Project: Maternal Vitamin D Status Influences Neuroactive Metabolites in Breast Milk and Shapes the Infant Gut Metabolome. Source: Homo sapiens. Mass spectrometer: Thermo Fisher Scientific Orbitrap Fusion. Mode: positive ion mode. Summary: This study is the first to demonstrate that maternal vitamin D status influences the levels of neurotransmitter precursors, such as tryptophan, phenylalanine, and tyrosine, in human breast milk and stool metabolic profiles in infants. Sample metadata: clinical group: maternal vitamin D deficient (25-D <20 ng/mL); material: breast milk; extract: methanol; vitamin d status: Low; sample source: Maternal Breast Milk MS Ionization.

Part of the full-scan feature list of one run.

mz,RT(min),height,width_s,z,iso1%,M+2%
135.9922,35.86,2.5e4,73,-,-,-
236.9386,35.87,6.4e4,84,-,-,-
145.9296,35.87,2.7e4,77,-,-,-
284.2067,35.87,1.5e4,40,-,-,-
244.9981,35.87,1.5e4,67,-,-,-
113.9659,35.87,1.5e4,7,-,-,-
494.8110,35.89,3.7e4,57,-,-,-
275.8888,35.89,2.9e4,74,-,-,-
371.2636,35.89,2.6e4,9,-,-,-
186.9510,35.89,2.2e4,11,-,-,-
197.9926,35.89,1.9e4,62,-,-,-
113.9612,35.89,1.5e4,4,-,-,-
232.9801,35.90,4.5e4,76,-,-,-
371.3460,35.90,1.8e4,18,-,-,-
129.9513,35.90,1.8e4,82,-,-,-
160.9656,35.91,1.9e4,70,-,-,-
408.7868,35.91,1.5e4,56,-,-,-
141.9833,35.92,8.2e4,2,-,-,-
170.9778,35.92,2.4e4,73,-,-,-
186.9611,35.92,2.5e4,55,-,-,-
158.9651,35.92,2.3e4,15,-,-,-
187.9567,35.93,6.8e4,83,-,-,-
148.9770,35.94,8.0e4,116,-,-,-
110.5218,35.94,2.1e4,5,-,-,-
181.9509,35.94,1.4e4,76,-,-,-
165.9829,35.95,4.2e4,10,-,-,-
371.2847,35.95,2.1e4,7,-,-,-
371.2280,35.95,2.1e4,34,-,-,-
517.2405,35.96,3.4e4,81,-,-,-
217.9566,35.96,2.3e4,6,-,-,-
371.3786,35.96,1.3e4,10,-,-,-
159.9584,35.97,1.2e4,53,-,-,-
372.3322,35.99,2.6e4,13,-,-,-
302.8961,35.99,1.3e4,52,-,-,-
488.2424,36.00,4.6e4,81,-,-,-
188.9546,36.00,1.2e4,72,-,-,-
144.9660,36.01,1.4e4,81,-,-,-
113.9659,36.01,1.3e4,6,-,-,-
371.4020,36.01,2.0e4,12,-,-,-
110.5217,36.02,1.9e4,2,-,-,-
217.9566,36.03,2.1e4,4,-,-,-
371.2798,36.03,1.5e4,28,-,-,-
174.9766,36.04,2.0e4,85,-,-,-
371.3559,36.05,1.4e4,13,-,-,-
110.5218,36.06,1.8e4,3,-,-,-
158.9571,36.06,1.5e4,7,-,-,-
371.2649,36.07,3.1e4,5,-,-,-
242.9824,36.07,2.0e4,68,-,-,-
162.9982,36.08,1.5e4,37,-,-,-
371.3632,36.09,2.8e4,9,-,-,-
186.9510,36.09,1.6e4,7,-,-,-
217.9566,36.11,2.2e4,4,-,-,-
371.3672,36.12,2.8e4,5,-,-,-
303.0583,36.12,2.7e4,87,-,-,-
254.9492,36.12,1.4e4,87,-,-,-
372.3036,36.13,2.5e4,11,-,-,-
371.2794,36.13,1.9e4,8,-,-,-
371.3521,36.13,1.9e4,9,-,-,-
295.8519,36.13,1.4e4,72,-,-,-
371.3350,36.14,7.1e4,3,-,-,-
371.3437,36.14,2.5e4,6,-,-,-
110.5217,36.14,1.7e4,4,-,-,-
186.9625,36.14,1.3e4,12,-,-,-
372.2962,36.14,1.1e4,7,-,-,-
171.9930,36.14,9.2e4,99,-,-,-
158.9572,36.14,1.7e4,6,-,-,-
142.0225,36.16,1.1e4,15,-,-,-
371.3401,36.16,2.9e4,5,-,-,-
110.5218,36.17,1.6e4,16,-,-,-
371.2928,36.18,2.7e4,4,-,-,-
217.9566,36.18,2.0e4,4,-,-,-
427.3608,36.19,2.1e4,42,-,-,-
186.9511,36.19,1.8e4,10,-,-,-
217.9565,36.21,2.0e4,2,-,-,-
158.9651,36.22,2.1e4,31,-,-,-
190.9931,36.22,2.0e4,58,-,-,-
371.2636,36.23,2.7e4,8,-,-,-
371.3688,36.23,2.2e4,9,-,-,-
200.9912,36.24,1.4e4,9,-,-,-
372.3015,36.26,2.1e4,7,-,-,-
294.8627,36.27,4.6e4,74,-,-,-
230.9460,36.29,1.3e4,52,-,-,-
371.2309,36.29,1.7e4,5,-,-,-
192.9222,36.34,1.6e4,39,-,-,-
217.9566,36.35,2.1e4,4,-,-,-
371.3644,36.35,3.0e4,9,-,-,-
371.2674,36.36,1.4e4,6,-,-,-
372.3319,36.37,2.5e4,6,-,-,-
158.9573,36.39,1.3e4,10,-,-,-
371.2743,36.40,1.4e4,8,-,-,-
217.1069,36.42,1.2e4,7,-,-,-
186.9510,36.43,1.4e4,15,-,-,-
371.2879,36.44,2.3e4,16,-,-,-
476.4025,36.44,1.3e4,9,-,-,-
369.3127,36.45,1.4e4,6,-,-,-
369.3192,36.46,2.0e4,6,-,-,-
371.3443,36.47,1.9e4,9,-,-,-
173.9597,36.48,1.4e4,43,-,-,-
372.3320,36.49,2.0e4,7,-,-,-
296.8596,36.49,1.5e4,62,-,-,-
176.9539,36.49,1.4e4,35,-,-,-
293.8549,36.50,4.1e4,73,-,-,-
371.2922,36.51,2.3e4,9,-,-,-
170.9610,36.53,2.1e4,67,-,-,-
174.9568,36.56,5.1e4,42,-,-,-
284.8339,36.56,3.6e4,20,-,-,-
286.8309,36.56,2.2e4,20,-,-,-
217.9566,36.56,1.7e4,79,-,-,-
461.2110,36.56,1.3e4,46,-,-,-
372.3037,36.57,2.2e4,4,-,-,-
324.8527,36.57,1.9e4,18,-,-,-
371.2804,36.57,1.3e4,6,-,-,-
189.9591,36.57,1.2e4,18,-,-,-
369.3131,36.58,1.5e4,3,-,-,-
174.9534,36.59,9.6e4,69,-,-,-
131.9298,36.59,4.4e4,37,-,-,-
176.9274,36.59,3.2e4,14,-,-,-
149.9404,36.59,2.9e4,25,-,-,-
337.7949,36.59,2.8e4,7,-,-,-
176.9521,36.59,2.1e4,40,-,-,-
317.8287,36.59,1.6e4,10,-,-,-
133.9269,36.59,1.3e4,34,-,-,-
183.9883,36.59,1.3e4,6,-,-,-
326.8496,36.59,1.2e4,10,-,-,-
171.1016,36.59,1.2e4,28,-,-,-
302.8001,36.61,2.4e4,10,-,-,-
315.8317,36.61,1.8e4,9,-,-,-
339.7917,36.61,1.8e4,8,-,-,-
371.2633,36.61,2.8e4,2,-,-,-
371.3623,36.61,2.4e4,2,-,-,-
371.4013,36.61,2.1e4,11,-,-,-
304.7971,36.62,2.5e4,9,-,-,-
188.9601,36.62,1.5e4,3,-,-,-
335.7982,36.63,1.9e4,7,-,-,-
371.3515,36.63,1.5e4,19,-,-,-
316.8211,36.63,1.4e4,9,-,-,-
371.3657,36.65,3.3e4,6,-,-,-
371.2581,36.65,1.7e4,6,-,-,-
312.8288,36.65,1.6e4,15,-,-,-
183.9880,36.65,1.3e4,3,-,-,-
314.8247,36.66,1.3e4,13,-,-,-
371.4010,36.66,1.9e4,18,-,-,-
188.9603,36.69,1.4e4,4,-,-,-
372.3027,36.73,2.5e4,9,-,-,-
188.9604,36.74,1.4e4,7,-,-,-
371.3597,36.75,1.6e4,5,-,-,-
372.3322,36.76,2.0e4,8,-,-,-
371.2716,36.76,1.3e4,9,-,-,-
371.3532,36.79,1.7e4,17,-,-,-
321.8817,36.80,1.6e4,9,-,-,-
197.9800,36.80,1.3e4,13,-,-,-
205.9687,36.81,1.4e4,11,-,-,-
141.9833,36.82,4.1e4,2,-,-,-
371.3658,36.82,2.4e4,6,-,-,-
371.2607,36.82,1.7e4,3,-,-,-
371.2882,36.83,2.4e4,5,-,-,-
184.0030,36.83,1.2e4,17,-,-,-
320.8738,36.83,3.4e4,11,-,-,-
371.3444,36.83,2.3e4,9,-,-,-
371.2777,36.83,1.6e4,10,-,-,-
188.9604,36.83,1.5e4,16,-,-,-
275.8888,36.84,4.5e4,12,-,-,-
158.9488,36.84,3.0e4,12,-,-,-
203.9464,36.84,2.2e4,10,-,-,-
488.2298,36.84,1.1e4,13,-,-,-
372.3036,36.85,2.9e4,5,-,-,-
176.9593,36.85,2.3e4,14,-,-,-
175.9515,36.86,1.7e4,11,-,-,-
178.9597,36.86,1.8e4,16,-,-,-
369.3126,36.89,1.2e4,2,-,-,-
276.8966,36.90,1.8e4,61,-,-,-
371.2633,36.95,2.2e4,5,-,-,-
372.3323,36.95,2.1e4,10,-,-,-
183.9885,36.96,1.7e4,49,-,-,-
371.4041,36.97,2.0e4,3,-,-,-
371.2584,36.98,1.4e4,4,-,-,-
371.2296,36.99,1.6e4,15,-,-,-
371.3488,37.00,1.8e4,6,-,-,-
171.1016,37.00,1.2e4,23,-,-,-
369.3195,37.03,1.5e4,6,-,-,-
371.4004,37.07,1.6e4,16,-,-,-
372.3324,37.12,1.8e4,9,-,-,-
287.8888,37.13,1.2e4,61,-,-,-
371.3440,37.16,2.0e4,6,-,-,-
371.2272,37.16,1.9e4,8,-,-,-
371.3632,37.20,2.5e4,6,-,-,-
371.3489,37.20,1.2e4,8,-,-,-
371.2976,37.23,9.8e4,7,-,-,-
371.3685,37.23,1.5e4,3,-,-,-
371.2923,37.25,2.3e4,2,-,-,-
371.2633,37.28,2.8e4,9,-,-,-
372.3031,37.28,2.4e4,19,-,-,-
371.3739,37.28,1.3e4,10,-,-,-
371.3532,37.29,1.2e4,23,-,-,-
371.2316,37.30,1.3e4,11,-,-,-
371.2784,37.34,1.1e4,11,-,-,-
371.2914,37.35,3.1e4,7,-,-,-
371.2941,37.35,2.7e4,8,-,-,-
371.2589,37.35,1.4e4,6,-,-,-
371.3657,37.37,3.0e4,9,-,-,-
